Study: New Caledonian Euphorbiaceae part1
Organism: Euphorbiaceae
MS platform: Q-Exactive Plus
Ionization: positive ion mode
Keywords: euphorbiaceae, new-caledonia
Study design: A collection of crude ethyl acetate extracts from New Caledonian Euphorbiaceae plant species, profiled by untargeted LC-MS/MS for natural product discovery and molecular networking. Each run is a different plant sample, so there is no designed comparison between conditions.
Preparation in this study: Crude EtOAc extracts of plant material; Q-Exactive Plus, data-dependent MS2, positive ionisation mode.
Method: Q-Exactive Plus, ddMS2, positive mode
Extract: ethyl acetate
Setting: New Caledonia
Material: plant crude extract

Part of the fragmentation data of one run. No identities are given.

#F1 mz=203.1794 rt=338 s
m/z (Th) | Int. [%]
----- | -----
55.0548 | 5
57.0705 | 2
67.0546 | 6
69.0704 | 8
79.0546 | 2
81.0703 | 23
83.0857 | 2
84.9601 | 16
91.0546 | 7
93.0704 | 12
95.0858 | 55
96.0892 | 2
97.1016 | 2
105.0700 | 23
107.0858 | 34
109.1014 | 37
111.9684 | 2
116.9518 | 5
119.0856 | 28
121.1012 | 29
123.1168 | 9
133.1012 | 41
134.1045 | 4
134.9618 | 2
135.1168 | 7
145.1013 | 4
146.1047 | 7
147.1167 | 70
148.1202 | 5
160.1204 | 2
161.1323 | 19
162.9738 | 2
175.1482 | 8
180.9841 | 6
185.1324 | 4
203.1793 | 100

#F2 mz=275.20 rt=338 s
m/z (Th) | Int. [%]
----- | -----
55.0549 | 19
67.0549 | 34
69.0704 | 23
71.0495 | 8
79.0547 | 31
81.0704 | 42
83.0858 | 17
91.0546 | 48
93.0702 | 41
95.0858 | 34
105.0702 | 86
107.0495 | 14
107.0858 | 39
109.0651 | 9
109.1014 | 25
117.0702 | 18
119.0856 | 83
121.1012 | 27
131.0854 | 33
133.1012 | 100
135.0802 | 11
135.1167 | 14
145.1012 | 31
147.1168 | 78
148.1202 | 9
149.0960 | 44
155.0852 | 7
157.1013 | 7
159.1167 | 23
161.1322 | 22
163.1115 | 9
173.1325 | 11
183.1166 | 7
229.1951 | 9
257.1884 | 13
275.2003 | 96

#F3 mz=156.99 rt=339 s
m/z (Th) | Int. [%]
----- | -----
74.9380 | 30
78.9974 | 2
92.9483 | 10
97.0078 | 7
106.9921 | 15
115.9641 | 100
125.0025 | 22
133.9745 | 23

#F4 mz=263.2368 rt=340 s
m/z (Th) | Int. [%]
----- | -----
55.0549 | 8
57.0706 | 18
67.0548 | 61
69.0704 | 19
71.0861 | 11
79.0547 | 14
81.0703 | 100
83.0859 | 20
85.0652 | 6
91.0545 | 11
93.0702 | 22
95.0858 | 99
96.0891 | 6
97.0651 | 11
97.1015 | 9
99.0807 | 8
105.0700 | 12
107.0857 | 21
109.1014 | 64
111.0807 | 6
119.0856 | 21
121.1013 | 32
123.1169 | 27
133.1012 | 25
135.1167 | 15
137.1323 | 13
147.1167 | 17
149.1323 | 14
151.1479 | 9
161.1320 | 18
163.1481 | 8
165.1639 | 9
175.1481 | 12
189.1633 | 6
245.2260 | 22
263.2367 | 27

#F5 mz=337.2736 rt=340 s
m/z (Th) | Int. [%]
----- | -----
55.0549 | 33
57.0342 | 27
57.0705 | 10
67.0548 | 73
69.0704 | 50
71.0861 | 6
79.0547 | 16
81.0703 | 100
83.0860 | 44
85.0652 | 3
91.0546 | 9
93.0702 | 26
95.0858 | 97
96.0893 | 6
97.0650 | 7
97.1014 | 28
99.0807 | 3
105.0703 | 10
107.0856 | 22
109.1014 | 62
110.1048 | 4
111.0806 | 7
119.0856 | 10
121.1013 | 24
123.1168 | 30
133.1012 | 15
135.1169 | 11
137.1324 | 10
147.1169 | 9
149.1326 | 7
161.1325 | 7
163.1481 | 7
175.1478 | 3
245.2255 | 3
263.2357 | 11
337.2738 | 16

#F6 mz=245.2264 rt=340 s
m/z (Th) | Int. [%]
----- | -----
55.0548 | 11
57.0707 | 13
67.0548 | 35
69.0704 | 27
71.0860 | 8
79.0547 | 20
81.0704 | 53
83.0861 | 12
91.0546 | 21
93.0703 | 41
95.0858 | 58
97.1014 | 9
105.0701 | 25
107.0859 | 44
109.1015 | 30
119.0856 | 52
121.1013 | 56
122.1049 | 6
123.1169 | 20
133.1012 | 70
134.1043 | 8
135.1170 | 31
137.1326 | 12
147.1167 | 55
148.1196 | 7
149.1323 | 37
151.1480 | 8
161.1323 | 78
162.1358 | 6
163.1481 | 37
175.1480 | 47
176.1514 | 4
177.1640 | 8
189.1637 | 25
203.1794 | 9
245.2262 | 100

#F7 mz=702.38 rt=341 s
m/z (Th) | Int. [%]
----- | -----
185.0420 | 3
347.0936 | 6
539.3189 | 100
540.3225 | 48
541.3257 | 6
702.3749 | 59

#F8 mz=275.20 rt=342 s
m/z (Th) | Int. [%]
----- | -----
55.0549 | 23
67.0548 | 28
69.0704 | 23
79.0548 | 27
81.0704 | 36
83.0858 | 12
91.0546 | 45
93.0703 | 32
95.0859 | 35
97.1016 | 4
105.0701 | 82
107.0493 | 8
107.0858 | 31
109.0650 | 4
109.1013 | 19
117.0700 | 10
119.0857 | 87
121.0648 | 4
121.1014 | 21
123.1168 | 5
131.0855 | 26
133.1012 | 100
134.1044 | 9
135.0805 | 4
135.1169 | 16
145.1010 | 23
147.1168 | 66
149.0959 | 19
157.1009 | 5
159.1167 | 21
161.1328 | 22
163.1123 | 4
171.1164 | 5
173.1318 | 14
257.1894 | 13
275.2004 | 86

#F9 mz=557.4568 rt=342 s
m/z (Th) | Int. [%]
----- | -----
55.0550 | 34
67.0548 | 68
69.0705 | 57
79.0546 | 17
81.0704 | 100
83.0860 | 45
91.0545 | 18
93.0703 | 35
95.0859 | 86
97.1015 | 31
105.0702 | 58
107.0857 | 29
109.1014 | 50
119.0856 | 80
121.1015 | 31
123.1170 | 36
131.0856 | 42
133.1013 | 37
135.1168 | 24
137.1326 | 22
145.1011 | 38
147.1167 | 35
149.1325 | 17
159.1168 | 22
161.1325 | 40
173.1324 | 28
175.1482 | 44
187.1482 | 32
189.1636 | 24
197.1323 | 16
201.1635 | 25
231.2102 | 15
317.2476 | 17
331.2628 | 15
415.3582 | 16
557.4565 | 68

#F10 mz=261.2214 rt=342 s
m/z (Th) | Int. [%]
----- | -----
55.0550 | 16
57.0707 | 13
67.0549 | 46
69.0705 | 26
79.0548 | 53
81.0705 | 69
83.0861 | 17
91.0547 | 26
93.0704 | 100
95.0860 | 61
97.0652 | 13
105.0703 | 25
107.0859 | 79
109.1015 | 32
117.0701 | 14
119.0858 | 32
121.1014 | 72
123.1170 | 14
131.0856 | 50
133.1013 | 35
135.1169 | 61
145.1013 | 48
147.1169 | 39
149.1326 | 44
159.1169 | 38
161.1325 | 38
163.1482 | 34
173.1326 | 38
175.1485 | 16
177.1640 | 11
187.1483 | 31
201.1640 | 14
217.1953 | 16
243.2109 | 98
244.2150 | 14
261.2214 | 64

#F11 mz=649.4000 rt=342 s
m/z (Th) | Int. [%]
----- | -----
167.0372 | 11
169.0155 | 14
170.9949 | 13
171.0319 | 12
174.9901 | 31
179.0365 | 22
181.0159 | 10
181.0525 | 9
183.0314 | 18
185.0108 | 24
189.0057 | 80
191.0369 | 13
193.0523 | 17
197.0102 | 15
197.0471 | 17
199.0261 | 23
201.0060 | 15
203.0216 | 32
209.0109 | 15
211.0273 | 15
215.0216 | 29
223.0264 | 20
225.0423 | 22
229.0366 | 14
233.0834 | 16
235.1004 | 15
237.0423 | 26
239.0580 | 18
251.0572 | 19
265.0728 | 13
279.0905 | 13
317.1971 | 15
333.1341 | 17
334.1541 | 11
335.1516 | 100
336.1552 | 11

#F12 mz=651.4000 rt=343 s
m/z (Th) | Int. [%]
----- | -----
169.0161 | 14
171.0111 | 12
172.9906 | 15
173.0272 | 15
174.9903 | 26
176.9856 | 40
179.0363 | 12
181.0324 | 20
185.0272 | 20
187.0056 | 27
189.0059 | 52
191.0011 | 83
193.0323 | 16
195.0482 | 23
197.0275 | 12
201.0224 | 22
203.0018 | 11
203.0216 | 23
205.0165 | 40
209.0631 | 14
213.0219 | 20
217.0176 | 21
225.0218 | 24
225.0424 | 13
227.0377 | 21
231.0327 | 19
235.0790 | 17
237.0956 | 14
239.0375 | 28
241.0538 | 15
243.0326 | 13
253.0532 | 21
317.1961 | 17
335.1572 | 36
336.1545 | 39
337.1473 | 100

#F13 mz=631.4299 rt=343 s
m/z (Th) | Int. [%]
----- | -----
174.9901 | 3
185.0108 | 2
189.0059 | 7
203.0216 | 3
317.1787 | 43
318.1822 | 4
335.1537 | 6
335.1894 | 100
336.1926 | 11
353.2001 | 14
358.2053 | 2

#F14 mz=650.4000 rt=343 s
m/z (Th) | Int. [%]
----- | -----
167.0367 | 13
169.0161 | 23
170.9953 | 16
171.0315 | 13
174.9901 | 38
179.0367 | 22
183.0321 | 16
185.0111 | 28
189.0056 | 87
191.0007 | 21
191.0372 | 16
193.0530 | 17
197.0104 | 13
197.0477 | 14
199.0265 | 17
201.0054 | 22
203.0216 | 40
205.0166 | 13
207.0681 | 14
209.0113 | 15
211.0256 | 26
215.0207 | 29
219.0686 | 14
223.0259 | 19
225.0411 | 20
229.0369 | 16
233.0840 | 16
235.1002 | 21
237.0419 | 28
238.0495 | 14
239.0575 | 17
251.0581 | 19
317.1964 | 17
335.1527 | 100
336.1549 | 36
337.1474 | 37

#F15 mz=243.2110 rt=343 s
m/z (Th) | Int. [%]
----- | -----
55.0549 | 4
57.0706 | 5
67.0550 | 9
69.0707 | 7
79.0550 | 6
81.0705 | 15
83.0861 | 4
91.0548 | 9
93.0705 | 11
95.0860 | 16
97.1016 | 3
105.0704 | 13
107.0859 | 14
109.1015 | 14
117.0705 | 8
119.0859 | 15
121.1016 | 19
123.1170 | 7
131.0858 | 36
132.0887 | 3
133.1015 | 17
135.1170 | 12
145.1014 | 33
147.1171 | 21
149.1327 | 8
159.1170 | 31
161.1326 | 25
163.1480 | 3
173.1327 | 43
174.1361 | 6
175.1486 | 8
187.1483 | 30
188.1523 | 3
201.1644 | 13
215.1802 | 6
243.2111 | 100

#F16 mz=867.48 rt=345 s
m/z (Th) | Int. [%]
----- | -----
157.0159 | 19
160.9744 | 16
167.0368 | 21
169.0161 | 15
174.9899 | 23
176.9694 | 100
181.0522 | 18
183.0319 | 16
185.0110 | 28
188.9693 | 17
189.0058 | 54
193.0525 | 17
199.0265 | 27
201.0057 | 22
203.0212 | 32
215.0212 | 43
225.0423 | 26
229.0010 | 26
229.0363 | 30
236.9906 | 32
239.0573 | 15
243.0164 | 50
243.0520 | 17
245.0320 | 29
254.9995 | 15
257.0318 | 36
259.0478 | 17
271.0483 | 22
297.0654 | 16
313.0944 | 21
333.1518 | 48
334.1541 | 47
335.1548 | 19
336.1595 | 34
409.1892 | 19
410.1967 | 81

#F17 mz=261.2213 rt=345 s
m/z (Th) | Int. [%]
----- | -----
55.0549 | 11
57.0705 | 9
67.0548 | 50
69.0705 | 19
79.0548 | 53
81.0704 | 67
83.0860 | 17
91.0546 | 19
93.0703 | 100
95.0859 | 61
97.1015 | 8
99.0809 | 10
105.0702 | 21
107.0858 | 80
109.1015 | 33
117.0703 | 10
119.0858 | 24
121.1013 | 93
123.1169 | 14
131.0856 | 28
133.1012 | 27
135.1169 | 79
145.1010 | 31
147.1168 | 25
149.1325 | 62
159.1167 | 22
161.1324 | 28
163.1481 | 50
173.1324 | 23
175.1480 | 12
177.1637 | 13
187.1481 | 20
201.1638 | 8
243.2109 | 59
244.2140 | 8
261.2213 | 73

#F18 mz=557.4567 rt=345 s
m/z (Th) | Int. [%]
----- | -----
55.0550 | 32
57.0706 | 22
67.0548 | 80
69.0705 | 62
79.0547 | 20
81.0703 | 100
83.0862 | 51
91.0547 | 27
93.0701 | 39
95.0860 | 99
97.1016 | 28
105.0699 | 58
107.0858 | 32
109.1014 | 46
119.0857 | 82
121.1014 | 31
123.1169 | 41
125.0960 | 21
131.0854 | 39
133.1013 | 45
135.1170 | 25
137.1326 | 21
145.1008 | 42
147.1170 | 56
159.1172 | 22
161.1325 | 54
171.1167 | 19
173.1328 | 29
175.1479 | 43
187.1481 | 37
189.1638 | 22
201.1641 | 27
331.2636 | 21
415.3558 | 19
497.3589 | 19
557.4576 | 67

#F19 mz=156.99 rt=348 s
m/z (Th) | Int. [%]
----- | -----
74.9381 | 29
78.9975 | 2
92.9485 | 10
97.0079 | 5
106.9922 | 11
115.9642 | 100
125.0026 | 18
133.9746 | 24

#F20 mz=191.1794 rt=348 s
m/z (Th) | Int. [%]
----- | -----
55.0550 | 16
56.9654 | 3
57.0706 | 6
61.0112 | 3
67.0547 | 6
69.0705 | 26
79.0547 | 6
81.0703 | 19
83.0860 | 28
93.0702 | 31
95.0859 | 66
96.0892 | 4
97.1015 | 19
105.0699 | 4
105.9632 | 6
107.0858 | 63
108.0888 | 5
109.1014 | 59
110.1046 | 4
119.0016 | 3
121.1013 | 97
122.1047 | 6
123.1169 | 12
131.0855 | 13
133.1009 | 4
135.1168 | 100
136.1200 | 7
149.1325 | 24
163.0274 | 7
163.1481 | 5
173.1324 | 6
191.1793 | 88

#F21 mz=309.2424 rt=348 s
m/z (Th) | Int. [%]
----- | -----
57.0705 | 15
60.0450 | 6
67.0548 | 11
69.0704 | 15
71.0860 | 4
81.0704 | 19
83.0858 | 18
91.0546 | 6
93.0702 | 22
95.0496 | 6
95.0858 | 25
97.1015 | 6
105.0705 | 11
107.0857 | 13
109.1014 | 33
114.0916 | 10
119.0856 | 88
120.0890 | 4
121.1013 | 100
122.1043 | 4
131.0855 | 6
133.1012 | 24
135.1165 | 6
145.1010 | 4
147.1167 | 20
155.9750 | 5
159.1166 | 7
161.1323 | 6
164.9847 | 11
173.1315 | 4
175.1476 | 4
179.1067 | 4
189.1637 | 11
245.2260 | 57
246.2294 | 5
268.2988 | 4

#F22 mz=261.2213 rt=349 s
m/z (Th) | Int. [%]
----- | -----
55.0550 | 18
57.0705 | 12
67.0548 | 45
69.0704 | 28
79.0547 | 49
81.0703 | 74
83.0858 | 15
91.0547 | 24
93.0702 | 100
95.0859 | 67
97.1013 | 12
99.0805 | 10
105.0701 | 23
107.0858 | 82
109.1012 | 33
117.0704 | 14
119.0855 | 27
121.1012 | 86
123.1170 | 15
131.0855 | 28
133.1012 | 31
135.1168 | 71
145.1010 | 31
147.1170 | 29
149.1324 | 58
159.1167 | 23
161.1325 | 35
163.1481 | 44
173.1322 | 25
175.1482 | 11
177.1637 | 12
187.1478 | 21
215.1790 | 13
243.2104 | 55
244.2109 | 11
261.2208 | 67

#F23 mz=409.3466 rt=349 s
m/z (Th) | Int. [%]
----- | -----
67.0548 | 6
69.0704 | 10
81.0703 | 29
83.0859 | 7
93.0702 | 19
95.0859 | 68
97.1016 | 5
105.0701 | 19
107.0858 | 52
109.1014 | 41
119.0856 | 21
121.1013 | 50
123.1169 | 15
133.1011 | 30
135.1167 | 27
145.1011 | 13
147.1167 | 30
149.1324 | 58
159.1167 | 9
161.1323 | 21
163.1116 | 19
163.1480 | 39
173.1323 | 7
175.1480 | 35
177.1288 | 6
177.1637 | 73
178.1668 | 7
187.1479 | 26
189.1635 | 31
191.1791 | 14
201.1636 | 13
203.1793 | 100
204.1827 | 11
205.1586 | 59
219.1738 | 6
409.3469 | 7

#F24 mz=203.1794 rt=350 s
m/z (Th) | Int. [%]
----- | -----
55.0548 | 5
57.0707 | 5
63.9592 | 9
67.0548 | 6
69.0705 | 14
79.0546 | 3
81.0703 | 29
83.0861 | 5
91.0544 | 10
93.0702 | 9
95.0859 | 46
97.1015 | 2
105.0701 | 70
106.0735 | 5
107.0857 | 22
108.0891 | 2
109.1014 | 44
110.1046 | 2
119.0857 | 40
120.0889 | 3
121.1013 | 19
123.1169 | 7
133.1011 | 58
134.1038 | 4
135.1169 | 6
145.1009 | 2
147.1167 | 100
148.1201 | 9
160.1244 | 3
161.1323 | 35
162.1359 | 3
175.1480 | 20
176.1514 | 2
203.1793 | 91

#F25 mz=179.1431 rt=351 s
m/z (Th) | Int. [%]
----- | -----
55.0186 | 4
55.0550 | 23
57.0341 | 3
64.0830 | 7
67.0549 | 80
68.0582 | 3
69.0705 | 17
79.0548 | 55
81.0340 | 18
81.0704 | 100
82.0738 | 4
83.0497 | 35
83.0860 | 21
85.0655 | 5
91.0547 | 43
93.0703 | 47
95.0496 | 12
95.0859 | 86
96.0891 | 4
97.0652 | 42
97.1017 | 6
99.0808 | 4
105.0702 | 26
107.0859 | 12
109.0652 | 7
109.1014 | 16
111.0807 | 12
113.0964 | 12
119.0857 | 42
121.1013 | 9
123.0807 | 5
133.1013 | 28
135.1169 | 11
155.9749 | 8
161.1324 | 25
179.1431 | 74

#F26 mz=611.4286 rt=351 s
m/z (Th) | Int. [%]
----- | -----
313.1313 | 4
317.2086 | 100
318.2130 | 11
335.2063 | 67
336.2088 | 14
353.2157 | 16
483.2738 | 5

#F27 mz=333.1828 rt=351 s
m/z (Th) | Int. [%]
----- | -----
56.9652 | 61
81.0703 | 87
95.0858 | 76
109.1016 | 51
172.8250 | 60
225.0796 | 55
231.2104 | 72
237.0793 | 73
251.0951 | 67
315.1641 | 100

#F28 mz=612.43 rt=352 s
m/z (Th) | Int. [%]
----- | -----
317.2087 | 100
318.2122 | 29
335.2065 | 85
336.2088 | 38
337.2021 | 15
353.2186 | 19
354.2200 | 11
355.2124 | 2

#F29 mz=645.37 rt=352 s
m/z (Th) | Int. [%]
----- | -----
154.9999 | 9
157.0155 | 14
169.0160 | 10
170.9947 | 9
171.0314 | 8
174.9900 | 22
181.0514 | 10
183.0313 | 8
185.0107 | 22
187.0266 | 7
189.0056 | 45
195.0310 | 9
197.0110 | 9
199.0261 | 20
201.0056 | 9
203.0211 | 24
211.0264 | 15
213.0416 | 8
215.0210 | 13
223.0255 | 8
225.0419 | 11
229.0371 | 18
229.0722 | 12
237.0782 | 49
241.0733 | 13
243.0890 | 17
251.0944 | 8
253.0734 | 32
255.0889 | 38
269.1043 | 7
349.1465 | 17
350.1492 | 15
351.1466 | 100
351.1841 | 7
352.1493 | 12
367.1555 | 8

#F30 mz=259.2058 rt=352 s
m/z (Th) | Int. [%]
----- | -----
55.0550 | 22
67.0548 | 10
69.0705 | 13
71.0862 | 9
81.0704 | 19
83.0861 | 21
91.0545 | 14
93.0704 | 12
95.0859 | 21
105.0702 | 44
107.0857 | 11
109.1014 | 11
117.0701 | 25
119.0857 | 23
121.0651 | 13
121.1012 | 10
129.0700 | 22
131.0856 | 24
133.0648 | 19
133.1013 | 28
143.0856 | 23
145.1012 | 29
147.1167 | 30
157.1013 | 17
159.1169 | 21
161.1325 | 33
171.1168 | 15
173.1326 | 15
175.1482 | 9
185.1327 | 15
189.1274 | 100
190.1306 | 11
199.1483 | 14
203.1801 | 9
241.1950 | 16
259.2054 | 46

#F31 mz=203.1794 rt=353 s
m/z (Th) | Int. [%]
----- | -----
55.0548 | 3
57.0704 | 2
63.9150 | 9
67.0548 | 6
69.0704 | 13
79.0548 | 3
81.0704 | 28
83.0861 | 4
84.9600 | 4
91.0546 | 7
93.0702 | 12
95.0859 | 52
96.0893 | 2
105.0701 | 39
106.0735 | 2
107.0858 | 27
109.1014 | 37
110.1047 | 2
119.0856 | 30
121.1012 | 24
122.1047 | 2
123.1169 | 10
133.1012 | 42
134.1043 | 2
135.1171 | 5
147.1167 | 93
148.1200 | 8
161.0961 | 3
161.1323 | 23
175.1478 | 11
203.1793 | 100

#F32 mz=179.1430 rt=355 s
m/z (Th) | Int. [%]
----- | -----
55.0549 | 21
67.0549 | 79
69.0705 | 22
79.0548 | 62
81.0340 | 14
81.0704 | 100
83.0496 | 37
83.0861 | 25
84.9382 | 11
91.0547 | 46
93.0703 | 49
95.0495 | 10
95.0859 | 93
96.9380 | 18
97.0652 | 39
102.9485 | 20
105.0702 | 32
107.0857 | 20
109.1014 | 23
111.0807 | 10
113.0963 | 12
114.9484 | 16
119.0857 | 45
121.1014 | 16
122.1044 | 15
126.9720 | 13
132.9590 | 16
133.1011 | 36
135.1168 | 16
137.9640 | 16
140.9513 | 13
141.9592 | 15
142.9670 | 11
155.9747 | 76
161.1324 | 30
179.1431 | 81

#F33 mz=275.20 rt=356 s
m/z (Th) | Int. [%]
----- | -----
63.9898 | 7
67.0547 | 5
69.0704 | 10
81.0704 | 8
91.0546 | 6
93.0701 | 8
95.0859 | 11
105.0702 | 12
107.0857 | 8
109.1014 | 9
111.0806 | 21
113.0962 | 4
119.0856 | 14
121.1014 | 9
123.0804 | 7
123.1168 | 4
131.0853 | 7
133.1011 | 15
135.0803 | 16
135.1167 | 5
145.1010 | 7
147.1168 | 13
149.0962 | 3
159.1167 | 10
161.1322 | 5
163.1117 | 4
171.1167 | 14
173.1324 | 7
181.1221 | 6
191.1428 | 100
192.1467 | 9
199.1479 | 5
215.1792 | 4
217.1585 | 5
257.1899 | 5
275.2003 | 17

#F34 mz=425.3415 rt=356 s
m/z (Th) | Int. [%]
----- | -----
55.0548 | 16
67.0549 | 45
69.0704 | 26
81.0704 | 61
83.0861 | 26
85.0652 | 61
93.0702 | 28
95.0859 | 100
97.0287 | 28
105.0702 | 24
107.0857 | 39
109.1013 | 69
119.0855 | 43
121.1012 | 54
123.1169 | 29
133.1011 | 52
135.1165 | 41
137.1324 | 22
145.1013 | 39
147.1165 | 48
149.1322 | 35
159.1164 | 38
161.1322 | 64
163.1488 | 20
173.1325 | 39
175.1480 | 39
185.1322 | 16
187.1478 | 60
189.1631 | 32
191.1433 | 16
201.1637 | 72
203.1791 | 27
205.1586 | 28
213.1633 | 17
215.1797 | 34
407.3299 | 43

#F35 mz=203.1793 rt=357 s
m/z (Th) | Int. [%]
----- | -----
55.0548 | 4
57.0704 | 4
67.0546 | 7
69.0704 | 14
79.0547 | 3
81.0703 | 32
83.0859 | 5
84.9601 | 7
91.0545 | 16
93.0702 | 12
95.0858 | 49
97.1014 | 2
105.0701 | 49
106.0735 | 3
107.0857 | 30
109.1013 | 41
116.9517 | 2
119.0856 | 36
120.0890 | 2
121.1011 | 21
123.1168 | 10
133.1011 | 45
134.1044 | 4
135.1167 | 6
145.1006 | 3
147.1166 | 100
148.1197 | 8
159.1164 | 3
160.1244 | 4
161.1323 | 28
162.1361 | 2
162.9731 | 2
175.1478 | 9
180.9835 | 3
203.1791 | 95

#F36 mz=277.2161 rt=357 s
m/z (Th) | Int. [%]
----- | -----
55.0549 | 29
57.0706 | 10
67.0548 | 68
69.0704 | 60
71.0861 | 21
79.0547 | 67
81.0339 | 56
81.0703 | 83
83.0496 | 21
83.0859 | 22
91.0546 | 27
93.0702 | 100
95.0494 | 55
95.0858 | 46
97.0650 | 8
97.1015 | 12
99.0806 | 12
105.0701 | 35
107.0857 | 68
109.0649 | 13
109.1013 | 32
119.0856 | 28
121.1012 | 41
123.1170 | 12
125.0962 | 8
131.0853 | 10
133.1011 | 35
135.1166 | 36
147.1166 | 28
149.1323 | 21
151.1115 | 36
161.1321 | 18
165.1273 | 25
171.1167 | 9
179.1424 | 10
277.2160 | 43

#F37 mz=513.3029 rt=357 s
m/z (Th) | Int. [%]
----- | -----
64.0824 | 13
95.0857 | 4
105.0694 | 1
107.0853 | 1
109.1011 | 2
124.0489 | 6
133.1002 | 1
185.0418 | 2
197.0941 | 1
221.1138 | 4
343.2257 | 1
361.2306 | 3
397.2715 | 1
481.3290 | 46
482.3311 | 9
495.3436 | 4
513.2982 | 100

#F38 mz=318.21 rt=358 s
m/z (Th) | Int. [%]
----- | -----
54.0170 | 3
106.0863 | 5
121.1009 | 4
256.2303 | 3
261.8052 | 3
318.2114 | 100

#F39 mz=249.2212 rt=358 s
m/z (Th) | Int. [%]
----- | -----
55.0186 | 9
55.0549 | 47
57.0706 | 15
67.0548 | 66
69.0704 | 88
71.0497 | 8
71.0860 | 7
79.0547 | 35
81.0340 | 100
81.0703 | 85
83.0496 | 36
83.0860 | 25
85.1016 | 8
91.0545 | 17
93.0703 | 42
95.0495 | 75
95.0858 | 45
97.0652 | 10
97.1015 | 22
105.0702 | 28
107.0858 | 38
109.0650 | 21
109.1013 | 36
119.0858 | 13
121.1013 | 24
123.1168 | 20
133.1012 | 36
135.1168 | 13
147.1169 | 11
149.1324 | 8
151.1116 | 72
161.1323 | 14
165.1273 | 28
179.1431 | 12
231.2110 | 11
249.2212 | 45

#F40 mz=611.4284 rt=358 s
m/z (Th) | Int. [%]
----- | -----
317.2086 | 100
318.2118 | 10
335.2064 | 84
336.2086 | 14
353.2172 | 25
354.2204 | 2
